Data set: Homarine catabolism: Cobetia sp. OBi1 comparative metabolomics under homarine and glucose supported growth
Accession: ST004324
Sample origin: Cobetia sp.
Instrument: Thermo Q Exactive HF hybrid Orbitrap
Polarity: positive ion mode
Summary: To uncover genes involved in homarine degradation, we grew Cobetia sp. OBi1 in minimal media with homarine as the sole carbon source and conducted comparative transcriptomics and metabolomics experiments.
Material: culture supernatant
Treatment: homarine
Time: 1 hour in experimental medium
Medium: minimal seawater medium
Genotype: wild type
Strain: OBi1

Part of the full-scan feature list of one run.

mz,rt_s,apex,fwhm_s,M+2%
94.546,938,3.9e4,28,-
83.086,938,3.4e4,47,-
119.061,940,1.6e5,4,-
71.061,940,1.4e5,77,-
227.346,940,1.2e5,7,-
73.077,940,1.2e5,278,-
214.984,940,8.0e4,4,-
167.047,940,7.0e4,58,-
230.248,940,6.6e4,4,-
117.114,940,6.4e4,4,-
294.124,940,6.3e4,4,-
112.051,940,6.0e4,4,-
279.160,940,5.8e4,19,-
114.559,940,5.7e4,4,-
63.064,940,4.9e4,4,-
77.039,942,2.9e4,17,-
85.052,942,2.0e4,34,-
122.060,943,2.0e4,22,-
219.048,944,3.5e4,54,-
97.052,944,2.1e4,20,-
159.023,944,1.9e4,5,-
101.060,944,1.9e4,11,-
100.076,944,2.1e5,47,-
187.127,944,1.9e4,21,-
102.092,945,1.6e5,34,-
195.088,945,2.1e4,50,-
82.538,946,3.5e4,13,-
126.078,946,2.0e4,22,-
241.110,946,1.9e4,16,-
102.023,947,2.9e4,88,-
129.066,947,2.1e4,10,-
95.050,949,1.1e5,14,-
137.984,949,5.3e4,40,-
236.074,949,3.3e4,27,-
150.092,949,2.1e4,34,-
119.069,950,1.5e5,210,-
217.089,950,4.7e4,155,-
118.035,951,2.2e4,51,-
122.007,952,1.8e5,26,-
536.166,953,2.3e4,13,-
288.290,953,2.1e4,7,-
171.960,954,2.3e4,72,-
77.039,955,3.1e4,6,-
166.050,957,2.1e4,80,-
282.031,957,2.0e4,10,-
124.087,958,2.1e5,46,-
102.092,958,1.3e5,8,-
83.015,958,4.0e4,146,-
118.087,959,1.5e5,43,-
94.546,959,4.4e4,11,-
100.076,962,2.1e5,12,-
261.947,964,1.9e4,23,-
300.977,965,2.1e4,68,-
105.045,966,3.3e4,74,-
94.547,966,2.7e4,4,-
241.110,966,1.9e4,8,-
100.076,967,2.0e5,6,-
94.546,968,4.3e4,19,-
124.087,969,1.9e5,28,-
130.159,969,1.7e5,200,-
314.998,969,2.0e4,44,-
187.123,971,2.2e4,7,-
100.076,973,1.9e5,7,-
94.546,976,4.8e4,11,-
201.031,978,2.1e4,14,-
175.054,978,2.0e4,24,-
283.070,978,1.9e4,20,-
84.045,979,1.9e4,110,-
124.004,980,3.9e4,19,-
285.005,980,1.9e4,104,-
118.087,981,1.4e5,7,-
536.166,981,2.1e4,81,-
323.057,982,2.0e4,50,-
85.052,983,3.3e4,15,-
179.064,983,2.0e4,9,-
102.092,984,1.4e5,25,-
120.056,984,3.4e4,15,-
159.023,984,2.0e4,11,-
134.097,985,1.9e4,16,-
164.128,986,2.6e4,34,-
123.081,986,2.4e4,16,-
167.107,986,2.0e4,30,-
183.161,986,2.0e4,19,-
95.050,987,1.1e5,7,-
60.082,987,2.5e4,32,-
411.990,987,2.0e4,13,-
117.066,988,2.0e4,83,-
195.123,989,2.7e4,38,-
314.002,989,2.1e4,14,-
115.965,990,3.4e4,123,-
107.061,990,2.4e4,28,-
97.051,990,2.0e4,11,-
124.087,991,1.9e5,42,-
97.065,991,2.1e4,198,-
116.071,993,4.7e4,67,-
181.048,993,2.4e4,13,-
168.044,993,2.1e4,39,-
286.249,994,2.9e4,73,-
152.092,994,2.3e4,32,-
121.029,994,1.9e4,63,-
95.050,995,1.0e5,13,-
133.097,995,4.1e4,27,-
179.064,995,2.0e4,8,-
148.112,996,2.3e4,29,-
195.088,997,2.2e4,35,-
61.068,997,2.1e4,106,-
170.118,997,1.9e4,17,-
94.546,998,4.2e4,26,-
123.081,1003,1.9e4,96,-
141.001,1004,2.1e5,5,-
128.954,1004,1.0e5,88,-
128.107,1005,2.2e4,147,-
102.014,1005,2.1e4,100,-
341.104,1007,2.1e4,48,-
66.035,1007,1.9e4,66,-
100.051,1009,1.9e4,6,-
297.050,1010,1.9e4,19,-
92.071,1010,1.9e4,70,-
297.961,1010,1.9e4,21,-
143.049,1011,1.2e5,170,-
158.015,1011,2.5e4,131,-
432.239,1012,2.4e4,19,-
149.082,1012,1.9e4,106,-
437.997,1012,1.9e4,20,-
98.995,1014,2.3e4,83,-
124.076,1015,3.3e4,43,-
71.061,1016,1.3e5,315,-
95.050,1016,1.0e5,16,-
136.076,1016,2.2e4,57,-
162.009,1017,2.4e4,65,-
94.546,1018,5.3e4,20,-
128.954,1020,1.2e5,20,-
95.050,1021,1.0e5,5,-
353.937,1021,2.3e4,85,-
143.049,1022,1.3e5,12,-
284.164,1023,2.1e4,108,-
210.029,1024,2.1e4,41,-
170.998,1024,2.0e4,18,-
216.980,1025,2.3e4,45,-
141.984,1026,5.5e4,134,-
100.076,1028,1.9e5,22,-
95.050,1028,1.2e5,23,-
131.118,1029,8.7e4,124,-
169.002,1030,3.9e4,108,-
94.546,1031,4.9e4,11,-
151.036,1031,2.1e4,21,-
208.021,1032,2.1e4,68,-
120.973,1033,1.0e5,91,-
180.982,1033,6.1e4,73,-
100.076,1035,2.0e5,21,-
164.971,1035,5.3e4,150,-
72.045,1035,2.0e4,128,-
156.991,1036,9.4e4,258,-
290.975,1036,6.6e4,205,-
292.971,1036,4.1e4,52,-
283.009,1036,2.7e4,77,-
285.005,1036,2.3e4,22,-
73.533,1036,2.1e4,38,-
289.941,1036,1.9e4,7,-
139.988,1037,1.4e5,158,-
84.045,1037,2.2e4,18,-
207.018,1038,1.9e5,212,-
178.987,1038,1.3e5,277,-
143.049,1038,1.3e5,28,-
119.082,1039,3.4e4,170,-
167.068,1039,4.8e4,189,-
179.054,1039,2.0e4,4,-
151.097,1039,2.0e4,29,-
64.017,1040,2.0e5,63,-
447.348,1040,1.7e5,6,-
100.113,1040,1.4e5,99,-
181.015,1040,5.2e4,62,-
449.338,1040,3.7e4,7,-
193.002,1041,1.5e5,288,-
209.013,1041,7.5e4,197,-
268.993,1041,6.9e4,200,-
183.010,1041,2.0e4,74,-
186.953,1042,4.0e4,65,-
200.969,1042,3.0e4,61,-
194.998,1043,6.8e4,159,-
130.098,1043,2.5e4,111,-
188.948,1043,2.2e4,30,-
158.986,1044,4.0e4,63,-
270.989,1045,3.3e4,67,-
215.089,1045,2.3e4,8,-
95.050,1048,7.1e4,4,-
183.078,1048,1.9e4,55,-
259.009,1049,2.9e4,139,-
341.104,1050,2.3e4,33,-
245.969,1050,2.1e4,86,-
95.050,1051,8.9e4,4,-
102.056,1051,4.1e4,276,-
101.072,1052,1.0e5,200,-
173.993,1052,2.1e4,52,-
437.926,1052,1.9e4,31,-
149.060,1052,1.9e4,51,-
100.076,1053,1.7e5,4,-
208.935,1053,2.8e4,13,-
164.128,1053,2.1e4,38,-
94.546,1053,4.7e4,7,-
